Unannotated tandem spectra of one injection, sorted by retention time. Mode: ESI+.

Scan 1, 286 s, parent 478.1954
top:
428.1779; 369.1376; 410.1736
high:
476.2957; 405.1586; 429.1795; 286.2218; 393.1640; 333.3860; 329.0800

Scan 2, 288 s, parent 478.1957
top:
405.1671; 351.1382; 412.1735; 410.1703
high:
387.1530; 407.1655; 450.2257; 411.1682; 272.7139; 355.1857

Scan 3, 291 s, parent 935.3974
top:
478.2335
high:
480.2301; 479.2358
mid:
481.2331

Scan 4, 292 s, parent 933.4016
top:
478.2326
high:
480.2311; 479.2346
mid:
481.2324
low:
482.2397

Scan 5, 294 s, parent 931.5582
top:
478.2309
high:
479.2350; 480.2295
mid:
221.1534; 481.2316; 613.2084; 532.4301; 285.2098; 786.4178; 776.5718

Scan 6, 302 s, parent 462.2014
top:
425.2774; 434.2796; 404.2601; 419.1026; 372.7729; 343.7625; 428.0137; 425.7977; 441.0504
high:
237.1916

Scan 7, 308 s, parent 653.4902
top:
338.2653
mid:
339.2713; 338.2286; 340.2762; 488.3313; 546.6008; 351.1251
low:
253.1641; 339.2068; 633.7681

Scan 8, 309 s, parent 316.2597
top:
106.0868
high:
255.2311; 298.2727
mid:
107.0918; 93.0708; 133.1003; 153.1171; 314.1758; 273.1781; 279.1734

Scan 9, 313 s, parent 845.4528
top:
132.9925; 303.2404; 813.8868; 795.8841; 484.1902; 668.3531; 487.1458; 685.3955; 338.2687; 802.3192

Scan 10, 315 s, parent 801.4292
top:
338.2669; 196.0803; 236.1362; 345.9475; 573.4605; 695.8334; 704.8752; 271.1202; 565.3600; 799.4958

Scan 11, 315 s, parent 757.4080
top:
478.2234; 365.3011; 634.3460; 734.9754; 277.9482; 620.2173; 658.4312; 193.0466; 728.2315; 215.0972

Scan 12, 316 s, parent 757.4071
top:
338.2715; 686.8347; 651.2415; 642.3196; 659.9590; 722.7327; 165.0928; 303.2267; 407.2412; 438.9874

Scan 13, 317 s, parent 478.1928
top:
367.1176; 412.7450; 428.1740; 412.2479; 197.8342; 431.7367; 364.1953; 169.0459; 256.9944; 369.2596

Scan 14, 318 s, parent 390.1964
top:
387.7187; 388.2274
high:
284.1598; 346.0254; 349.1828; 373.2509; 387.2208; 149.0233; 359.0302; 167.0340

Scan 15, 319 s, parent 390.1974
top:
387.2274; 295.2343; 164.9880; 149.0242
high:
331.1567; 135.0821; 373.1354; 153.0977; 288.1249; 305.9146

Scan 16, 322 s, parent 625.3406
top:
372.1642; 301.1770; 226.9493; 492.0641; 622.4470; 383.7884; 540.0900; 199.0916; 375.2023; 417.6834

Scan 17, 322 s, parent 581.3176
top:
243.1253; 579.2935; 267.1279; 312.7036; 397.0300; 158.9608; 265.1574; 213.1114; 230.1146; 312.0073

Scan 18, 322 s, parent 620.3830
top:
233.1938; 133.0849; 603.4064
high:
486.9440; 243.1408; 234.1973; 147.0910; 155.0712; 226.9560; 248.2090

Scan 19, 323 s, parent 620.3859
top:
603.4127
high:
233.1925; 576.1795; 243.9605; 177.1141; 552.2876; 199.0842; 560.3131; 109.0621; 265.0536

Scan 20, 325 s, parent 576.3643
top:
559.3802
high:
121.0667; 262.0364
mid:
277.2176; 209.1221; 481.2041; 362.7419; 234.2007; 509.9142; 526.7529

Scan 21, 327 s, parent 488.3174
top:
471.3307
high:
359.2064; 472.3359; 365.1472
mid:
177.1112; 442.1952; 383.1591; 424.1786; 233.1907; 209.1165

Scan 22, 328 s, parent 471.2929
top:
359.2062
high:
277.2154; 133.0851; 360.2104
mid:
177.1140; 321.2410; 361.2135; 278.2202; 121.0651; 468.2682

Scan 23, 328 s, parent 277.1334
top:
213.9285; 161.0651; 189.0440; 162.9760; 163.9060; 125.0332; 160.0667; 179.0574; 234.1102; 275.1389

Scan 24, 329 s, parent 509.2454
top:
337.7068; 477.7624; 342.8751; 353.1425; 189.0515; 227.0610; 235.1252; 207.1236; 233.0754; 485.1543

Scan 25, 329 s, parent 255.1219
top:
233.1275
high:
145.0158; 189.0427; 207.0541; 233.0681; 130.0489; 237.2230
mid:
252.0326; 133.0982; 235.1203

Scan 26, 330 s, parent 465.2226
top:
419.1754; 442.1982; 401.1666; 383.1633; 202.0546; 463.2387
high:
403.7511; 349.2605; 424.1901; 436.2343

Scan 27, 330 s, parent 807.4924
top:
805.5474; 791.5288; 772.3932; 789.4476; 520.6605; 478.1452; 666.4003; 700.3762; 450.3147; 749.5751

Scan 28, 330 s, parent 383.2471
top:
271.1541
mid:
272.1575; 165.0901; 121.0645; 381.2620; 177.1138; 209.1190
low:
277.2198; 166.0947; 133.0835

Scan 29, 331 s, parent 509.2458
top:
466.2414; 465.2473; 371.1639
high:
318.2561; 440.2707; 471.1351; 359.8110; 369.1982; 448.2310; 362.1436

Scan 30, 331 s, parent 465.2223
top:
419.1785; 423.1630; 437.1864; 372.2940; 134.1056; 222.1583; 256.1433; 463.2214; 331.8704; 384.1549

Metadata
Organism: Cyanobacteria
Instrument: maXis
Preparation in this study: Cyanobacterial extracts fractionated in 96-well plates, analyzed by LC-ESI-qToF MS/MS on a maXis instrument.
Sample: method: LC-ESI-qToF MS/MS, maXis
Data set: Cyanobacteria
